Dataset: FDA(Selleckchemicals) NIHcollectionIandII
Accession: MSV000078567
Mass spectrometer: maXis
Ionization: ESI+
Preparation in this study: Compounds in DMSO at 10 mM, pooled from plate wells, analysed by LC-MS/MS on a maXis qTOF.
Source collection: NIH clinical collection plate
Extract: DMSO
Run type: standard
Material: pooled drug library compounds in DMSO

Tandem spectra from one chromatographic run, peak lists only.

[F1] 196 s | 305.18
305.18 999
277.14 39
276.14 118
275.13 21
267.11 16
262.12 13
261.11 15
258.13 15
211.08 14
166.95 11

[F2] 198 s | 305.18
305.18 999
289.14 18
277.14 21
276.14 144
275.14 12
262.12 21
258.13 9
217.96 9
211.07 24
129.06 6

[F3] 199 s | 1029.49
568.18 80
517.25 153
516.24 470
515.24 999
514.26 38
484.19 39
483.20 43
411.14 50
367.23 46
202.05 41

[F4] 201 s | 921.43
789.86 349
677.98 356
496.82 294
461.22 999
279.22 404
237.13 274
165.09 280
149.10 308
145.06 322
104.13 322

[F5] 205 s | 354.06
354.05 999
278.02 97
261.00 83
260.00 669
234.02 132
187.07 105
186.06 154
117.04 500
112.74 79
107.40 79

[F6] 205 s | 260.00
212.08 292
211.08 999
203.57 126
193.07 117
180.98 117
171.98 126
166.08 121
155.09 117
153.07 114
134.96 119

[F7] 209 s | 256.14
256.27 166
213.93 172
212.08 295
211.08 999
208.70 203
181.06 206
165.07 252
152.06 160
128.07 148
108.65 148

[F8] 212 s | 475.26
475.44 43
475.26 999
460.96 44
431.13 55
348.82 52
231.19 65
230.19 212
230.06 44
174.13 42
172.11 43

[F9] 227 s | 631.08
631.07 797
378.01 111
377.01 338
376.01 127
375.01 272
368.01 99
367.01 483
366.01 166
365.01 999
255.07 103

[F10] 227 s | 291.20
289.08 999
289.04 79
288.08 272
259.09 74
232.06 135
223.12 91
195.09 76
157.04 105
155.69 76
141.07 99

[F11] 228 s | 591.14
328.06 27
327.07 36
326.07 40
325.07 140
310.06 26
309.06 292
308.06 140
307.75 11
307.06 999
92.71 12

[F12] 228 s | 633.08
633.07 939
631.07 919
377.01 359
376.01 194
375.01 435
369.01 241
368.01 135
367.01 839
366.01 376
365.01 999

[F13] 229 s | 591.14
348.09 27
328.07 22
327.07 73
326.07 85
325.07 207
310.06 51
309.06 278
308.07 163
307.06 999
298.17 19

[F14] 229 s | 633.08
633.07 763
631.07 999
377.01 375
375.01 385
369.01 185
368.01 150
367.01 824
366.02 225
365.01 799
255.07 121

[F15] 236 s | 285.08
285.08 999
284.77 100
257.09 175
241.05 136
228.06 186
222.12 325
194.10 102
172.06 108
156.04 167
154.04 171

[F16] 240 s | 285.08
285.28 115
285.08 999
241.04 96
228.06 144
222.98 108
222.11 148
184.03 106
173.15 94
122.05 104
98.87 108

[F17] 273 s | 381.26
381.31 74
381.26 999
341.58 56
340.86 59
319.84 74
314.86 57
289.89 56
265.01 60
173.08 117
171.06 177

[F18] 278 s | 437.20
437.26 50
437.19 999
356.21 49
350.83 45
330.71 58
327.02 42
289.92 57
239.00 49
232.88 41
141.01 44

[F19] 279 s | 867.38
781.65 36
763.36 43
704.23 37
581.42 36
456.18 35
455.17 190
454.17 230
453.17 999
437.19 39
184.06 34

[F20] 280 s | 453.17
453.28 37
453.17 999
430.78 26
357.84 22
347.30 24
285.64 22
233.57 26
230.19 36
201.75 29
145.26 22

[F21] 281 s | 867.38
824.77 50
811.79 49
806.99 46
721.28 52
455.17 161
454.17 321
453.17 999
375.60 53
360.91 55
343.79 54

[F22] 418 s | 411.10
411.09 999
375.22 36
374.96 30
371.16 104
340.18 35
301.14 48
261.87 38
216.27 36
140.96 33
89.81 29

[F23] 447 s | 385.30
385.29 999
383.32 97
343.14 105
328.81 86
318.87 99
274.96 97
246.86 76
192.54 115
178.73 86
76.66 86

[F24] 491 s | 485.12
485.11 999
483.35 35
482.34 29
469.92 32
437.52 31
373.23 31
276.83 30
230.94 27
226.95 49
194.94 41

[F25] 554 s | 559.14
559.13 999
401.19 44
385.75 45
357.06 45
303.22 41
302.21 65
301.21 143
269.95 41
234.08 41
184.89 43

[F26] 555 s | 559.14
559.38 45
559.13 999
556.34 16
531.06 17
525.83 16
433.87 17
419.20 20
415.35 16
226.96 26
226.94 17

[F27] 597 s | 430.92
431.25 114
429.32 172
428.25 73
311.30 76
294.94 101
227.08 92
226.95 999
184.89 71
158.96 112
139.43 68

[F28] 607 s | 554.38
554.63 82
554.37 999
552.39 107
543.38 106
363.93 76
270.27 72
264.92 78
200.96 75
148.95 78
128.96 68

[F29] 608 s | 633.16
633.42 105
633.15 999
631.44 47
498.91 67
430.91 126
362.93 220
226.95 138
159.97 52
158.97 111
154.12 42

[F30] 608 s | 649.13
649.12 999
446.91 98
443.88 81
431.92 85
362.92 96
334.07 81
243.94 87
226.95 197
158.96 81
46.87 83
